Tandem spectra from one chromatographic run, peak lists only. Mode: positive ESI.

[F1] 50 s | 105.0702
peak 103.057 5
peak 105.071 100

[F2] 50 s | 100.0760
peak 88.273 2
peak 100.076 100

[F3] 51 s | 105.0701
peak 103.038 2
peak 103.059 5
peak 105.070 100

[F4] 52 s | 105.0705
peak 103.055 1
peak 105.070 100

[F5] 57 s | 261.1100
peak 96.048 4
peak 102.090 4
peak 115.965 4
peak 128.064 4
peak 132.066 5
peak 149.055 6
peak 170.115 4
peak 173.102 6
peak 174.023 4
peak 183.028 4
peak 189.104 5
peak 197.129 4
peak 214.128 5
peak 218.997 3
peak 243.035 5
peak 243.135 14
peak 259.150 4
peak 261.109 100

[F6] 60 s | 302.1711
peak 132.028 18
peak 132.067 100
peak 133.037 15
peak 143.125 26
peak 145.086 41
peak 151.082 20
peak 169.025 17
peak 171.116 25
peak 177.067 15
peak 182.080 18
peak 185.077 27
peak 201.128 17
peak 202.042 34
peak 202.149 19
peak 240.163 16
peak 257.100 16
peak 260.958 18
peak 300.150 15

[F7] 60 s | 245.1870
peak 84.051 8
peak 105.033 14
peak 116.073 62
peak 120.085 8
peak 143.994 9
peak 153.079 10
peak 182.120 8
peak 182.151 14
peak 189.116 10
peak 199.097 10
peak 209.071 8
peak 216.929 8
peak 218.981 10
peak 221.022 8
peak 227.125 8
peak 227.173 13
peak 228.158 26
peak 245.185 100

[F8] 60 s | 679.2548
peak 102.059 4
peak 190.950 4
peak 288.169 2
peak 337.102 56
peak 338.106 29
peak 354.179 3
peak 363.122 3
peak 363.270 2
peak 364.993 3
peak 365.048 9
peak 365.134 100
peak 366.035 2
peak 366.091 6
peak 366.137 34
peak 367.134 3
peak 368.212 3
peak 445.246 2
peak 533.107 2

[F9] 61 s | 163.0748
peak 102.087 24
peak 105.031 100
peak 144.107 24
peak 144.146 43
peak 145.078 18
peak 145.139 22
peak 147.064 69
peak 153.979 10

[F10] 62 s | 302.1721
peak 84.044 5
peak 111.049 5
peak 123.049 6
peak 132.065 100
peak 133.071 6
peak 143.122 20
peak 145.085 7
peak 165.108 5
peak 166.060 5
peak 169.040 6
peak 171.113 14
peak 173.082 5
peak 203.004 7
peak 207.068 13
peak 213.203 6
peak 221.039 6
peak 232.015 5
peak 302.176 12

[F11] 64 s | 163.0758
peak 88.077 13
peak 93.076 15
peak 105.010 8
peak 105.034 4
peak 106.029 12
peak 130.126 11
peak 163.073 100

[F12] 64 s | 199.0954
peak 100.069 14
peak 105.073 19
peak 139.119 4
peak 146.067 15
peak 155.020 9
peak 165.091 8
peak 170.951 17
peak 180.071 15
peak 181.044 12
peak 181.082 14
peak 199.094 100

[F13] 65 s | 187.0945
peak 95.079 49
peak 109.100 40
peak 114.089 44
peak 141.082 83
peak 144.108 40
peak 153.090 45
peak 155.051 42
peak 168.076 100
peak 169.060 38
peak 169.091 62
peak 170.082 69
peak 170.121 98
peak 181.037 48

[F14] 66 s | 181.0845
peak 91.036 20
peak 91.056 16
peak 97.966 12
peak 105.025 17
peak 105.072 60
peak 121.067 18
peak 129.103 19
peak 138.090 14
peak 153.103 16
peak 159.969 32
peak 165.111 26
peak 177.990 26
peak 181.084 100

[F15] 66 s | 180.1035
peak 105.046 17
peak 105.070 100
peak 134.097 22
peak 142.994 6
peak 157.976 13
peak 159.056 20

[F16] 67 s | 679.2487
peak 243.052 2
peak 253.014 2
peak 337.043 3
peak 337.106 48
peak 338.051 3
peak 338.109 7
peak 339.108 4
peak 365.028 2
peak 365.136 100
peak 366.103 6
peak 366.141 21
peak 367.144 3
peak 386.080 2

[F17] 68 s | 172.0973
peak 81.076 21
peak 95.038 18
peak 95.089 15
peak 98.103 60
peak 107.076 15
peak 113.093 26
peak 155.106 26
peak 172.096 100

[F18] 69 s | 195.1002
peak 133.014 28
peak 159.104 26
peak 176.067 23
peak 176.091 19
peak 177.131 35
peak 195.097 100

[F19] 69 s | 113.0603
peak 95.035 7
peak 113.059 100

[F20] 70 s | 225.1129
peak 105.040 53
peak 108.057 48
peak 154.123 35
peak 161.060 25
peak 163.130 49
peak 173.118 52
peak 178.079 57
peak 182.024 65
peak 183.053 50
peak 190.078 54
peak 191.171 40
peak 195.893 20
peak 203.002 100
peak 207.134 21
peak 213.981 25
peak 221.034 30
peak 222.037 58

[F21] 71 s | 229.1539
peak 81.031 15
peak 96.001 15
peak 100.073 18
peak 105.004 18
peak 105.035 53
peak 107.053 17
peak 116.067 92
peak 121.067 16
peak 147.029 19
peak 149.061 94
peak 166.084 23
peak 177.095 25
peak 181.953 17
peak 182.082 12
peak 205.026 17
peak 211.097 100
peak 211.200 30
peak 229.158 50

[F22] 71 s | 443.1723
peak 112.106 15
peak 130.118 12
peak 163.075 14
peak 168.081 13
peak 183.022 11
peak 187.010 11
peak 188.043 10
peak 190.133 12
peak 231.036 12
peak 231.161 10
peak 232.172 17
peak 233.079 100
peak 234.085 13
peak 239.035 12
peak 259.010 10
peak 289.139 11
peak 387.912 13
peak 426.084 12

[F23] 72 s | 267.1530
peak 93.063 17
peak 109.106 19
peak 121.061 15
peak 123.942 17
peak 137.062 15
peak 156.984 13
peak 169.079 16
peak 195.100 20
peak 214.026 12
peak 217.043 12
peak 222.190 18
peak 225.017 16
peak 240.991 12
peak 243.051 15
peak 255.095 13
peak 259.039 18
peak 265.256 12
peak 267.149 100

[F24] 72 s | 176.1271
peak 84.048 13
peak 85.007 13
peak 85.034 2
peak 86.055 10
peak 120.072 16
peak 130.117 10
peak 130.136 17
peak 133.100 8
peak 141.078 8
peak 157.070 4
peak 159.101 8
peak 176.129 100

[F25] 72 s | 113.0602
peak 85.072 13
peak 95.051 13
peak 113.062 100

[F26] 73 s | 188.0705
peak 97.066 23
peak 105.032 9
peak 123.082 19
peak 141.086 15
peak 142.087 19
peak 143.073 28
peak 146.063 75
peak 147.064 22
peak 153.047 19
peak 153.068 24
peak 169.085 39
peak 170.059 26
peak 170.084 24
peak 170.119 49
peak 179.063 5
peak 188.067 100

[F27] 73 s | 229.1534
peak 105.025 21
peak 106.042 18
peak 116.049 17
peak 116.072 100
peak 117.079 19
peak 128.021 18
peak 149.041 18
peak 149.062 74
peak 151.080 18
peak 185.159 26
peak 186.985 22
peak 211.092 15
peak 212.160 30
peak 214.031 6
peak 227.160 9
peak 229.154 47

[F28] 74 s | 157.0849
peak 84.912 3
peak 97.063 8
peak 102.086 8
peak 139.116 6
peak 157.083 100

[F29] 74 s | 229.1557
peak 116.063 37
peak 117.082 18
peak 125.060 19
peak 127.116 20
peak 132.098 21
peak 149.033 19
peak 149.061 62
peak 164.898 19
peak 166.043 14
peak 172.108 12
peak 185.174 21
peak 187.035 13
peak 201.047 14
peak 211.091 50
peak 212.049 17
peak 212.118 15
peak 213.106 16
peak 229.158 100

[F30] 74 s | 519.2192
peak 105.068 21
peak 159.084 13
peak 163.062 17
peak 167.016 13
peak 175.043 45
peak 176.132 44
peak 180.069 18
peak 188.071 100
peak 189.042 19
peak 189.075 14
peak 205.096 91
peak 206.090 20
peak 235.072 16
peak 274.043 13
peak 280.076 14
peak 337.107 41
peak 345.066 14
peak 388.064 15

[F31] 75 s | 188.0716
peak 114.089 12
peak 117.074 9
peak 129.123 8
peak 142.097 12
peak 146.058 12
peak 153.046 6
peak 155.072 9
peak 170.059 10
peak 188.074 100

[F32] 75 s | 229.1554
peak 86.101 11
peak 114.046 13
peak 116.069 15
peak 116.901 5
peak 149.058 52
peak 165.106 20
peak 184.167 11
peak 194.054 10
peak 207.028 3
peak 211.093 20
peak 212.106 4
peak 229.158 100

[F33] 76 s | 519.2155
peak 178.085 9
peak 188.063 27
peak 189.023 6
peak 205.099 100
peak 206.088 18
peak 206.135 6
peak 211.112 7
peak 233.073 7
peak 273.216 7
peak 279.109 7
peak 295.160 6
peak 296.154 7
peak 327.067 6
peak 337.046 9
peak 337.103 16
peak 338.099 6
peak 365.137 7
peak 389.151 8

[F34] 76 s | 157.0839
peak 97.068 10
peak 109.082 14
peak 112.077 13
peak 157.084 100

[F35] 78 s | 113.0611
peak 113.056 100

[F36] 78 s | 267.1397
peak 91.055 57
peak 134.106 37
peak 166.062 36
peak 166.088 100
peak 167.061 33
peak 175.138 32
peak 187.023 27
peak 200.060 45
peak 203.073 41
peak 214.011 33
peak 220.083 47
peak 221.112 53
peak 221.191 28
peak 226.129 40
peak 229.989 46
peak 249.188 38

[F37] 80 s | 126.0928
peak 98.100 4
peak 108.088 4
peak 126.092 100

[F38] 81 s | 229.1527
peak 86.098 13
peak 98.032 20
peak 105.033 15
peak 116.071 63
peak 149.020 17
peak 149.034 19
peak 149.062 18
peak 183.107 22
peak 185.181 13
peak 187.022 14
peak 187.083 14
peak 196.046 9
peak 204.979 20
peak 211.068 17
peak 211.109 13
peak 212.017 18
peak 229.155 100

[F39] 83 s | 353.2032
peak 127.078 3
peak 130.090 2
peak 163.072 2
peak 183.099 15
peak 193.049 3
peak 193.096 100
peak 194.095 13
peak 195.092 2
peak 195.114 2
peak 301.091 2
peak 323.014 2
peak 332.161 2
peak 351.180 3
peak 351.215 4

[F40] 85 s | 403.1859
peak 86.056 5
peak 138.055 5
peak 149.059 9
peak 163.081 5
peak 172.085 6
peak 177.014 5
peak 193.092 38
peak 194.098 15
peak 197.047 5
peak 227.205 5
peak 231.174 6
peak 232.967 4
peak 233.079 100
peak 234.086 16
peak 235.074 5
peak 244.088 4
peak 246.072 5
peak 366.110 5

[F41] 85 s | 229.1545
peak 86.098 21
peak 100.076 10
peak 101.058 10
peak 116.073 45
peak 117.068 8
peak 143.113 8
peak 149.027 9
peak 149.065 18
peak 150.052 8
peak 166.089 6
peak 183.105 5
peak 210.108 7
peak 211.082 9
peak 211.111 6
peak 212.102 5
peak 212.160 5
peak 225.778 6
peak 229.155 100

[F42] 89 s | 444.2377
peak 95.087 19
peak 99.083 5
peak 114.059 6
peak 130.123 100
peak 131.098 5
peak 131.125 7
peak 132.128 5
peak 149.063 5
peak 187.027 7
peak 211.047 6
peak 233.028 5
peak 233.083 62
peak 243.052 5
peak 261.059 7
peak 286.179 5
peak 292.098 5
peak 300.203 5
peak 335.217 6

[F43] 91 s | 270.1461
peak 99.006 9
peak 105.039 23
peak 111.056 8
peak 143.112 11
peak 163.112 13
peak 164.134 9
peak 169.993 8
peak 178.129 10
peak 180.151 17
peak 206.127 10
peak 208.139 9
peak 209.192 8
peak 224.136 18
peak 251.235 8
peak 252.063 8
peak 252.105 13
peak 252.131 24
peak 270.146 100

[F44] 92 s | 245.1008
peak 95.073 77
peak 104.943 45
peak 129.853 42
peak 143.097 59
peak 163.076 62
peak 164.100 54
peak 168.026 65
peak 183.025 62
peak 187.078 79
peak 198.123 55
peak 200.109 50
peak 200.136 52
peak 203.111 42
peak 205.046 43
peak 217.004 47
peak 228.115 100
peak 229.106 50
peak 234.972 63

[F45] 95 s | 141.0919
peak 97.041 31
peak 97.065 34
peak 98.071 25
peak 99.012 23
peak 131.976 25
peak 141.093 100

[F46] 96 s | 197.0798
peak 119.001 12
peak 151.086 7
peak 152.095 11
peak 153.072 4
peak 160.993 13
peak 179.079 6
peak 181.075 13
peak 181.094 10
peak 197.078 100

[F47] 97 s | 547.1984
peak 204.072 3
peak 229.130 3
peak 231.143 4
peak 231.168 5
peak 232.176 3
peak 233.080 12
peak 234.073 5
peak 242.077 4
peak 249.041 3
peak 277.087 4
peak 317.210 4
peak 337.011 9
peak 337.106 100
peak 338.073 4
peak 338.107 15
peak 339.096 3
peak 358.114 3
peak 439.085 4

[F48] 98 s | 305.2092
peak 98.062 7
peak 112.110 12
peak 116.069 5
peak 132.027 17
peak 137.102 6
peak 176.984 7
peak 181.082 8
peak 181.107 11
peak 190.118 6
peak 199.169 5
peak 227.170 9
peak 250.997 7
peak 254.040 12
peak 284.087 6
peak 285.065 7
peak 287.231 8
peak 303.160 9
peak 305.209 100

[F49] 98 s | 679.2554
peak 204.971 2
peak 243.094 3
peak 260.086 2
peak 336.978 2
peak 337.101 68
peak 337.197 2
peak 338.095 6
peak 365.034 6
peak 365.131 100
peak 365.814 3
peak 366.143 24
peak 367.141 5
peak 405.089 3

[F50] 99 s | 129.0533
peak 101.059 25
peak 111.047 7
peak 111.079 26
peak 129.053 100

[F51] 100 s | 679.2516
peak 162.072 3
peak 182.087 3
peak 205.086 2
peak 296.018 2
peak 306.223 2
peak 335.053 3
peak 337.029 3
peak 337.101 59
peak 338.095 13
peak 339.107 4
peak 353.116 3
peak 365.052 4
peak 365.135 100
peak 366.054 2
peak 366.138 23
peak 367.140 4
peak 394.171 2
peak 395.033 2

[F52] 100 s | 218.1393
peak 76.043 22
peak 100.058 4
peak 125.022 20
peak 129.043 16
peak 154.122 49
peak 172.079 15
peak 172.132 100
peak 199.116 18
peak 200.118 61
peak 200.969 21
peak 201.130 8
peak 202.112 13
peak 215.018 24
peak 215.954 22

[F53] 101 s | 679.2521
peak 209.043 2
peak 230.917 2
peak 337.102 50
peak 338.103 15
peak 339.097 3
peak 365.136 100
peak 365.281 2
peak 366.138 22
peak 367.119 3
peak 367.154 6

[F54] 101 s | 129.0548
peak 111.086 5
peak 129.056 100

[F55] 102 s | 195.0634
peak 105.040 21
peak 125.963 12
peak 131.003 14
peak 135.045 4
peak 136.049 15
peak 140.035 14
peak 151.037 12
peak 167.076 16
peak 195.062 100

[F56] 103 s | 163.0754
peak 100.113 24
peak 105.022 18
peak 133.080 12
peak 147.081 9
peak 163.079 100

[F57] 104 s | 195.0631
peak 151.078 41
peak 157.039 78
peak 171.883 17
peak 174.981 45
peak 177.022 42
peak 177.079 100
peak 177.112 71
peak 178.125 50

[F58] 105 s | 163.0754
peak 105.030 11
peak 105.122 3
peak 117.095 7
peak 127.065 8
peak 135.048 4
peak 139.982 7
peak 145.082 6
peak 146.094 3
peak 163.077 100

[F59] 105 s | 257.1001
peak 105.016 7
peak 110.061 9
peak 159.099 6
peak 163.079 9
peak 166.024 7
peak 181.128 6
peak 184.004 6
peak 195.148 8
peak 209.114 8
peak 216.147 8
peak 219.141 6
peak 221.080 6
peak 222.091 8
peak 235.082 8
peak 239.101 12
peak 239.149 67
peak 240.153 7
peak 257.099 100

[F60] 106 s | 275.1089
peak 95.091 13
peak 102.946 9
peak 105.034 11
peak 109.104 12
peak 116.073 12
peak 143.073 7
peak 167.107 12
peak 192.136 15
peak 204.064 12
peak 213.160 12
peak 217.104 10
peak 228.164 26
peak 229.156 9
peak 247.057 10
peak 247.093 9
peak 258.065 8
peak 259.103 11
peak 275.106 100

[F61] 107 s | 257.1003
peak 101.063 10
peak 106.008 7
peak 111.062 10
peak 123.855 9
peak 134.058 9
peak 137.056 8
peak 164.011 8
peak 175.077 7
peak 187.135 10
peak 215.027 10
peak 215.202 10
peak 220.160 10
peak 223.121 12
peak 239.142 46
peak 242.063 8
peak 255.093 8
peak 255.154 7
peak 257.101 100

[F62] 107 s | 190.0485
peak 90.952 6
peak 125.042 7
peak 128.103 5
peak 144.049 9
peak 162.044 23
peak 162.151 4
peak 163.057 6
peak 172.005 4
peak 173.070 8
peak 173.100 5
peak 174.078 4
peak 190.045 100

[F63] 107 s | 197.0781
peak 92.103 8
peak 97.092 7
peak 105.033 13
peak 109.065 10
peak 113.058 6
peak 135.081 7
peak 140.035 4
peak 161.128 4
peak 163.075 6
peak 164.032 6
peak 169.011 2
peak 170.088 8
peak 178.124 8
peak 179.017 9
peak 179.095 6
peak 180.137 6
peak 181.089 5
peak 197.078 100

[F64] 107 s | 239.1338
peak 105.035 53
peak 106.039 14
peak 113.133 14
peak 117.086 27
peak 163.070 100
peak 163.079 94
peak 164.073 13
peak 168.019 11
peak 177.111 30
peak 179.067 14
peak 195.124 14
peak 222.042 5
peak 222.072 14
peak 233.050 16
peak 239.135 79

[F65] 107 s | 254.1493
peak 110.074 34
peak 115.076 10
peak 149.092 11
peak 156.054 11
peak 156.077 28
peak 157.083 16
peak 163.033 10
peak 163.074 13
peak 199.053 15
peak 207.071 10
peak 208.159 10
peak 217.996 11
peak 237.098 11
peak 237.199 10
peak 237.229 11
peak 239.129 19
peak 249.071 11
peak 254.147 100

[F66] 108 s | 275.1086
peak 95.087 23
peak 105.037 26
peak 116.109 19
peak 128.064 20
peak 131.070 23
peak 167.116 18
peak 183.016 17
peak 194.156 22
peak 199.109 19
peak 212.130 18
peak 216.131 26
peak 228.159 100
peak 230.144 48
peak 234.173 17
peak 238.103 19
peak 257.249 17
peak 258.002 17
peak 273.063 19

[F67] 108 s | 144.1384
peak 89.051 9
peak 96.082 8
peak 99.072 4
peak 103.053 5
peak 109.089 6
peak 125.074 12
peak 125.095 7
peak 126.129 11
peak 144.136 100

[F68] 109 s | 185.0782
peak 85.064 16
peak 124.999 13
peak 139.107 11
peak 165.818 4
peak 165.999 10
peak 166.054 40
peak 166.077 11
peak 167.081 14
peak 167.112 29
peak 185.082 100

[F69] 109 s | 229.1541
peak 100.076 19
peak 105.034 24
peak 116.069 83
peak 136.952 20
peak 148.072 18
peak 149.042 23
peak 153.091 20
peak 155.101 20
peak 163.129 24
peak 175.117 19
peak 177.019 19
peak 177.090 18
peak 183.092 17
peak 193.087 18
peak 211.057 24
peak 211.096 100
peak 211.132 17
peak 212.096 38

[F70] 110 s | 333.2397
peak 105.035 13
peak 136.049 4
peak 148.982 4
peak 149.059 100
peak 150.064 12
peak 167.074 4
peak 184.129 8
peak 189.114 5
peak 217.059 4
peak 237.186 4
peak 239.211 4
peak 249.055 4
peak 256.173 5
peak 256.196 10
peak 262.172 7
peak 301.106 4
peak 316.206 8
peak 331.220 9

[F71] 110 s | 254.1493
peak 113.098 16
peak 127.076 16
peak 129.093 14
peak 138.096 14
peak 144.146 16
peak 156.086 24
peak 163.074 16
peak 171.100 17
peak 181.155 18
peak 217.074 20
peak 219.219 14
peak 223.057 14
peak 234.994 15
peak 235.204 16
peak 236.113 21
peak 250.097 17
peak 252.122 21
peak 254.150 100

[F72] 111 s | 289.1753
peak 107.046 18
peak 116.072 18
peak 132.100 26
peak 141.097 18
peak 144.110 18
peak 174.072 18
peak 174.150 24
peak 177.046 17
peak 191.100 17
peak 194.989 21
peak 195.151 21
peak 205.076 21
peak 226.146 24
peak 231.118 22
peak 235.101 39
peak 253.143 20
peak 255.115 19
peak 289.175 100

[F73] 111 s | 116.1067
peak 110.281 12
peak 116.105 100

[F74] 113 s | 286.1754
peak 98.982 16
peak 115.074 17
peak 116.073 38
peak 144.098 21
peak 153.041 19
peak 154.091 21
peak 155.019 16
peak 155.065 100
peak 156.031 18
peak 165.015 21
peak 168.133 16
peak 171.047 17
peak 209.128 22
peak 222.005 21
peak 223.113 18
peak 239.148 27
peak 244.013 20
peak 264.027 19

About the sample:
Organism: Homo sapiens
Mass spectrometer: maXis
Study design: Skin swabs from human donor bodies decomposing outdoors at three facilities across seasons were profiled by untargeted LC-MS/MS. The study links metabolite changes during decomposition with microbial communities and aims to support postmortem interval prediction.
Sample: clinical group: deceased; material: skin swab; treatment: decomposition of donor body outdoors; method: reverse phase C18, positive ESI, maXis II; extract: 80% methanol
Title: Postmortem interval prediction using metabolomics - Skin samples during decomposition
